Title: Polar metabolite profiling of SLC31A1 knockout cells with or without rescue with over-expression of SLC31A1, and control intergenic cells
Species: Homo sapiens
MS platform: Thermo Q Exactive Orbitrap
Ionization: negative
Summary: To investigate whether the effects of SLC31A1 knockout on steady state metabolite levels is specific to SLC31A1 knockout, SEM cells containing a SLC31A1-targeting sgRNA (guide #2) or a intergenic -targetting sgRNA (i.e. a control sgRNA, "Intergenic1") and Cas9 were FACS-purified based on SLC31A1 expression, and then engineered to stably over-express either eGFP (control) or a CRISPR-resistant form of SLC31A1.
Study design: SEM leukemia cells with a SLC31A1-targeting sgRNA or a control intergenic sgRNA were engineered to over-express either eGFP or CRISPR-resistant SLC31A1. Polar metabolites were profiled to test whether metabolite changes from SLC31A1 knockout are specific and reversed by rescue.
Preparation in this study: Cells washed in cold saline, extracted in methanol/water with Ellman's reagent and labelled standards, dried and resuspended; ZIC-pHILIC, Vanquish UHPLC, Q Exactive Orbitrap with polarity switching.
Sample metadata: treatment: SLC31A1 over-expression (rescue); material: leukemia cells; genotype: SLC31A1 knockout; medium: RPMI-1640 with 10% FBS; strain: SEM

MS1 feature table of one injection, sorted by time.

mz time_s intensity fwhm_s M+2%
175.063 158 5.9e5 6 -
136.052 158 5.6e5 6 -
133.052 158 5.5e5 8 -
271.116 158 5.1e5 6 -
399.052 158 5.0e5 6 -
178.928 158 4.7e5 14 -
198.079 158 4.2e5 8 -
189.078 158 4.2e5 5 -
446.940 158 4.2e5 53 -
440.079 158 4.0e5 5 -
426.063 158 4.0e5 5 -
225.090 158 3.9e5 6 -
147.068 158 3.8e5 6 -
118.041 158 3.7e5 8 -
202.073 158 3.5e5 6 -
223.073 158 3.4e5 4 -
222.015 158 3.4e5 8 -
161.047 158 3.2e5 6 -
221.155 158 3.1e5 4 -
116.014 158 3.1e5 21 -
232.925 159 2.4e6 5 -
322.907 159 2.0e6 56 -
151.998 159 1.3e6 54 -
149.000 159 1.1e6 18 -
124.003 159 1.1e6 80 -
121.983 159 8.2e5 69 -
222.993 159 7.4e5 10 -
196.007 159 5.9e5 62 -
447.004 159 5.4e5 51 -
400.967 159 4.6e5 8 -
112.999 159 4.4e5 61 -
222.967 159 4.3e5 5 -
716.524 159 4.1e5 11 -
258.921 159 3.4e5 5 -
122.995 161 2.1e6 83 -
136.994 161 1.6e6 89 -
149.994 161 1.0e6 24 -
193.017 161 7.3e5 6 -
222.991 161 5.4e5 4 -
121.999 161 4.0e5 13 -
169.014 161 3.3e5 8 -
232.925 162 2.5e6 3 -
178.984 162 1.7e6 11 -
154.947 162 1.6e6 11 -
292.892 162 1.0e6 5 -
398.970 162 8.5e5 16 -
139.007 162 6.7e5 8 -
303.143 162 4.6e5 26 -
179.057 162 4.4e5 6 -
170.991 162 3.9e5 48 -
98.025 162 3.8e5 43 -
143.071 162 3.3e5 24 -
83.014 164 7.2e5 10 -
151.993 164 6.0e5 64 -
135.002 164 5.3e5 64 -
549.970 164 4.9e5 21 -
134.047 164 3.5e5 34 -
115.040 166 6.3e5 24 -
306.966 166 3.2e5 26 -
76.970 167 2.2e6 75 -
149.993 167 8.6e5 6 -
383.057 167 8.5e5 5 -
232.925 167 6.5e5 5 -
222.993 167 6.0e5 5 -
133.052 167 4.5e5 6 -
399.052 167 4.0e5 5 -
371.060 167 3.9e5 18 -
121.998 167 3.2e5 6 -
221.946 167 3.1e5 10 -
222.973 169 6.5e5 6 -
549.952 170 9.8e5 19 -
173.002 170 8.7e5 18 -
446.997 170 4.2e5 8 -
198.954 170 3.8e5 58 -
222.967 170 3.2e5 6 -
121.029 172 1.3e6 6 -
179.000 172 1.3e6 10 -
101.061 172 9.9e5 30 -
96.978 172 8.0e5 8 -
105.020 172 5.7e5 16 -
163.063 174 3.6e6 5 -
383.057 174 3.4e6 3 -
157.052 174 3.4e6 6 -
131.036 174 3.2e6 6 -
209.003 174 2.8e6 34 -
154.947 174 2.6e6 6 -
109.041 174 2.4e6 6 -
139.007 174 2.3e6 10 -
130.041 174 2.2e6 6 -
422.068 174 2.0e6 2 -
148.052 174 2.0e6 6 -
399.052 174 1.9e6 3 -
192.067 174 1.6e6 38 -
118.041 174 1.5e6 5 -
134.036 174 1.5e6 6 -
136.052 174 1.2e6 5 -
225.089 174 1.2e6 3 -
133.994 174 1.1e6 70 -
123.056 174 1.1e6 24 -
345.041 174 1.1e6 3 -
440.079 174 1.1e6 4 -
120.057 174 1.0e6 6 -
387.052 174 1.0e6 2 -
237.089 174 9.7e5 3 -
426.064 174 9.6e5 2 -
137.036 174 8.1e5 69 -
91.030 174 8.0e5 14 -
417.063 174 8.0e5 3 -
413.068 174 7.7e5 3 -
243.100 174 7.6e5 3 -
241.085 174 7.4e5 3 -
401.068 174 7.3e5 3 -
228.089 174 7.3e5 3 -
251.105 174 7.2e5 5 -
397.073 174 7.1e5 3 -
452.078 174 7.0e5 3 -
372.041 174 6.9e5 5 -
82.041 174 6.9e5 10 -
194.007 174 6.8e5 38 -
479.090 174 6.6e5 3 -
414.063 174 6.4e5 3 -
255.100 174 6.4e5 3 -
92.026 174 6.4e5 6 -
454.094 174 6.1e5 3 -
436.084 174 6.1e5 3 -
128.035 174 5.8e5 86 -
410.068 174 5.8e5 2 -
385.036 174 5.6e5 3 -
415.084 174 5.3e5 3 -
463.095 174 5.3e5 2 -
105.046 174 5.1e5 16 -
226.074 174 5.1e5 3 -
110.036 174 5.0e5 5 -
360.041 174 4.9e5 3 -
361.037 174 4.9e5 3 -
249.090 174 4.8e5 5 -
130.017 174 4.6e5 35 -
376.036 174 4.5e5 5 -
198.990 174 4.5e5 6 -
467.090 174 4.4e5 3 -
264.101 174 4.4e5 5 -
449.079 174 4.4e5 5 -
252.100 174 4.2e5 3 -
241.120 174 4.2e5 4 -
194.004 174 4.1e5 32 -
403.047 174 4.1e5 3 -
424.084 174 3.8e5 3 -
169.098 174 3.8e5 8 -
411.052 174 3.6e5 5 -
375.052 174 3.6e5 3 -
470.089 174 3.5e5 3 -
431.078 174 3.5e5 3 -
276.101 174 3.4e5 5 -
267.100 174 3.3e5 3 -
240.089 174 3.3e5 4 -
465.075 174 3.2e5 3 -
466.094 174 3.2e5 3 -
461.078 174 3.1e5 3 -
193.000 175 6.7e5 11 -
194.046 175 5.0e5 26 -
742.953 177 6.3e5 21 -
470.949 177 4.2e5 16 -
171.103 177 3.3e5 10 -
165.997 178 2.1e6 85 -
149.001 178 9.2e5 8 -
193.016 178 6.7e5 6 -
175.063 178 6.0e5 8 -
222.991 178 5.6e5 5 -
222.993 178 5.6e5 8 -
202.073 178 4.7e5 8 -
178.977 178 4.4e5 11 -
122.036 178 4.1e5 8 -
370.869 178 3.3e5 6 -
179.989 180 1.3e6 61 -
469.957 180 1.0e6 43 -
223.980 180 8.7e5 24 -
188.986 180 3.8e5 10 -
232.925 182 1.4e6 4 -
121.041 182 8.7e5 18 -
81.046 182 4.3e5 37 -
292.892 182 4.2e5 5 -
99.009 182 3.8e5 10 -
150.067 182 3.5e5 6 -
310.902 182 3.4e5 5 -
346.981 182 3.2e5 22 -
178.984 183 1.7e6 18 -
222.973 183 6.0e5 3 -
422.068 183 4.9e5 5 -
178.985 185 1.4e6 8 -
407.002 185 1.2e6 27 -
148.988 185 9.0e5 13 -
348.978 185 4.4e5 13 -
105.936 185 3.7e5 19 -
178.051 186 1.0e6 27 -
182.009 186 9.9e5 105 -
397.947 186 6.6e5 16 -
491.885 186 6.6e5 19 -
122.025 186 6.2e5 96 -
311.915 186 5.3e5 19 -
442.933 186 3.4e5 12 -
